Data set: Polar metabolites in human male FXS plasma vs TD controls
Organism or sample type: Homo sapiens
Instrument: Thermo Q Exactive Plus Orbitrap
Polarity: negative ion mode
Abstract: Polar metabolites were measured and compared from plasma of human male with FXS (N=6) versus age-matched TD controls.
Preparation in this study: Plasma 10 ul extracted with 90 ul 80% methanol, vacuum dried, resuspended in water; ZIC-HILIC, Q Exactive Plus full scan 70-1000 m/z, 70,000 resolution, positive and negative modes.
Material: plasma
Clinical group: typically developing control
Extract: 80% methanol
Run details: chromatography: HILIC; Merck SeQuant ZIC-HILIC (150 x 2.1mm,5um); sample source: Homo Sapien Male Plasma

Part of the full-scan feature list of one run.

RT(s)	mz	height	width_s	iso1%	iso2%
633	120.065	3.9e5	36	-	-
633	364.889	1.3e5	65	-	-
633	172.950	1.2e5	14	-	-
633	273.073	1.2e5	13	-	-
633	172.965	1.1e5	25	-	-
633	193.090	7.2e4	17	-	-
635	205.035	2.0e5	27	-	-
635	209.934	1.1e5	85	-	-
635	137.071	7.0e4	7	-	-
635	256.991	6.2e5	26	-	-
636	87.007	5.1e5	12	-	-
636	94.976	1.6e5	14	-	-
636	236.023	1.4e5	10	-	-
636	172.969	1.3e5	59	-	-
636	158.071	8.6e4	13	-	-
636	307.151	8.2e4	20	-	-
638	133.051	4.8e5	9	-	-
638	211.073	9.5e4	7	-	-
638	191.093	8.5e4	9	-	-
638	199.073	8.2e4	10	-	-
639	135.030	1.5e5	9	-	-
639	94.003	1.5e5	10	-	-
639	96.055	9.3e4	13	-	-
639	132.019	8.8e4	10	-	-
639	76.003	8.6e4	12	-	-
639	224.094	8.6e4	16	-	-
639	203.093	8.6e4	13	-	-
639	146.054	8.4e4	9	-	-
639	140.045	8.3e4	9	-	-
639	104.024	8.2e4	7	-	-
639	205.072	8.0e4	9	-	-
639	79.029	7.8e4	7	-	-
639	155.035	7.5e4	7	-	-
639	98.035	7.4e4	7	-	-
639	176.046	7.2e4	13	-	-
640	96.968	6.1e5	38	-	-
640	172.965	9.2e4	6	-	-
640	238.108	8.1e4	111	-	-
640	352.858	7.5e4	63	-	-
640	210.972	7.3e4	10	-	-
640	151.062	7.2e4	13	-	-
640	177.041	7.2e4	12	-	-
642	237.124	6.5e5	112	-	-
642	288.950	4.8e5	11	-	-
643	210.931	4.2e5	87	-	-
643	418.908	1.6e5	6	22	23
643	366.927	1.1e5	9	-	-
643	411.090	1.1e5	64	19	-
643	287.954	1.0e5	12	-	-
644	340.931	3.0e5	7	18	12
644	562.858	1.2e5	10	30	28
644	485.134	8.6e4	69	31	-
644	388.892	8.4e4	10	18	-
645	311.169	8.4e5	65	18	2
645	78.958	4.5e5	45	-	-
645	174.946	4.2e5	55	-	-
645	137.939	4.1e5	7	-	-
645	484.880	4.1e5	6	26	19
645	297.153	3.6e5	9	16	4
645	234.914	3.0e5	4	-	-
645	339.200	3.0e5	68	21	-
645	252.924	2.9e5	4	-	-
645	139.006	2.8e5	68	-	-
645	237.091	2.5e5	94	-	-
645	262.953	1.7e5	6	-	-
645	94.983	1.4e5	4	-	-
645	499.150	8.8e4	61	29	-
645	474.843	8.0e4	6	-	-
645	351.057	7.3e5	6	15	-
645	312.892	1.5e5	6	-	-
645	326.188	1.4e5	22	9	-
645	259.013	1.3e5	10	-	-
646	348.903	8.4e5	6	21	16
646	133.051	4.6e5	9	-	-
646	165.040	3.5e5	23	-	-
646	79.956	2.3e5	6	-	-
646	94.992	2.3e5	9	-	-
646	426.880	1.7e5	4	20	19
646	135.030	1.6e5	7	-	-
646	119.060	1.4e5	12	-	-
646	248.080	1.3e5	6	16	-
646	272.922	1.1e5	7	-	-
646	365.018	9.2e4	10	12	-
646	138.019	9.1e4	117	-	-
646	408.870	8.9e4	4	-	-
646	390.981	8.2e4	4	-	-
646	142.980	7.3e4	7	-	-
646	330.892	5.1e5	6	18	11
646	313.004	9.1e4	22	-	-
648	253.914	5.2e5	13	21	-
648	254.911	4.6e5	11	-	-
648	96.955	3.7e5	6	-	-
649	122.975	1.9e5	98	-	-
649	136.990	7.4e4	10	-	-
651	175.936	8.4e5	10	23	-
651	176.933	8.1e5	10	-	-
651	254.982	5.6e5	13	6	8
651	87.007	5.4e5	10	-	-
651	216.981	3.5e5	19	-	-
651	156.926	2.4e5	10	-	-
651	271.925	1.1e5	7	-	-
651	135.030	1.0e5	10	-	-
651	164.071	1.0e5	6	-	-
651	136.939	8.4e4	12	-	-
652	133.051	4.8e5	14	-	-
652	115.002	4.3e5	91	-	-
652	120.065	4.1e5	19	-	-
652	79.956	4.1e5	7	-	-
652	236.884	2.5e5	7	-	-
652	196.931	2.0e5	9	-	-
652	176.916	2.0e5	10	-	-
652	314.863	1.9e5	9	7	-
652	195.926	1.9e5	9	-	-
652	254.894	1.6e5	6	-	-
652	89.013	1.3e5	4	-	-
652	218.905	1.3e5	10	-	-
652	456.808	9.0e4	10	-	-
652	108.055	7.9e4	7	-	-
652	291.084	4.4e5	12	14	3
653	118.941	4.0e5	16	-	-
653	181.071	3.4e5	6	-	-
653	389.051	2.9e5	10	15	4
653	336.859	2.3e5	11	-	-
653	120.019	1.3e5	7	-	-
653	96.948	1.2e5	6	-	-
653	109.028	1.1e5	33	-	-
653	95.012	9.5e4	16	-	-
653	97.180	7.0e4	12	-	-
655	96.955	4.4e5	6	-	-
655	330.842	1.8e5	9	-	-
655	238.891	1.1e5	13	-	-
655	110.043	1.1e5	7	-	-
655	152.917	1.1e5	14	-	-
655	134.071	9.1e4	7	-	-
655	288.987	8.8e4	6	-	-
655	94.037	8.3e4	7	-	-
655	111.044	7.1e4	7	-	-
657	294.994	7.5e5	10	10	5
658	250.987	7.4e4	8	-	-
658	166.050	7.4e4	23	-	-
658	371.975	3.2e5	5	-	-
658	293.997	1.8e5	10	-	-
659	74.023	3.3e5	17	-	-
659	149.046	3.3e5	7	-	-
659	135.030	2.2e5	6	-	-
659	152.046	2.0e5	6	-	-
659	160.062	1.9e5	6	-	-
659	138.066	1.7e5	14	-	-
659	188.057	1.3e5	7	-	-
659	164.082	1.2e5	7	-	-
659	130.997	9.9e4	12	-	-
659	154.998	9.1e4	10	-	-
659	450.949	2.2e5	4	22	-
661	134.035	6.3e5	12	-	-
661	96.968	6.3e5	30	-	-
661	159.067	5.5e5	13	-	-
661	502.930	2.8e5	6	23	15
661	174.946	2.7e5	152	-	-
661	147.029	2.7e5	17	-	-
661	144.056	2.6e5	13	-	-
661	234.914	2.0e5	17	-	-
661	408.899	1.8e5	13	-	-
661	146.054	1.0e5	14	-	-
661	158.071	9.8e4	14	-	-
662	252.924	1.1e5	40	-	-
662	191.032	1.1e5	12	-	-
663	96.976	7.7e5	10	-	-
663	89.036	8.0e4	17	-	-
663	180.033	7.2e4	7	-	-
665	135.011	1.1e5	104	-	-
665	336.899	8.1e4	94	-	-
668	175.024	1.9e5	14	-	-
668	357.083	1.8e5	12	20	-
668	157.013	9.3e4	12	-	-
668	209.934	8.3e4	77	-	-
669	91.029	6.8e5	6	-	-
669	74.992	2.0e5	40	-	-
669	94.976	1.6e5	10	-	-
671	131.035	6.7e5	6	-	-
671	157.051	6.3e5	16	-	-
671	133.051	5.1e5	7	-	-
671	90.008	5.0e5	16	-	-
671	172.062	3.3e5	16	-	-
671	187.062	2.8e5	16	-	-
671	177.077	2.8e5	9	-	-
671	146.035	2.8e5	16	-	-
671	149.046	2.8e5	16	-	-
671	164.046	1.8e5	16	-	-
671	120.019	1.7e5	7	-	-
671	210.078	1.7e5	9	-	-
671	135.030	1.7e5	10	-	-
671	201.078	1.7e5	16	-	-
671	191.057	1.5e5	9	-	-
671	178.061	1.5e5	16	-	-
671	138.030	1.3e5	16	-	-
671	211.073	1.2e5	14	-	-
671	135.019	1.2e5	7	-	-
671	134.071	1.2e5	6	-	-
671	188.057	1.2e5	16	-	-
671	203.093	1.2e5	6	-	-
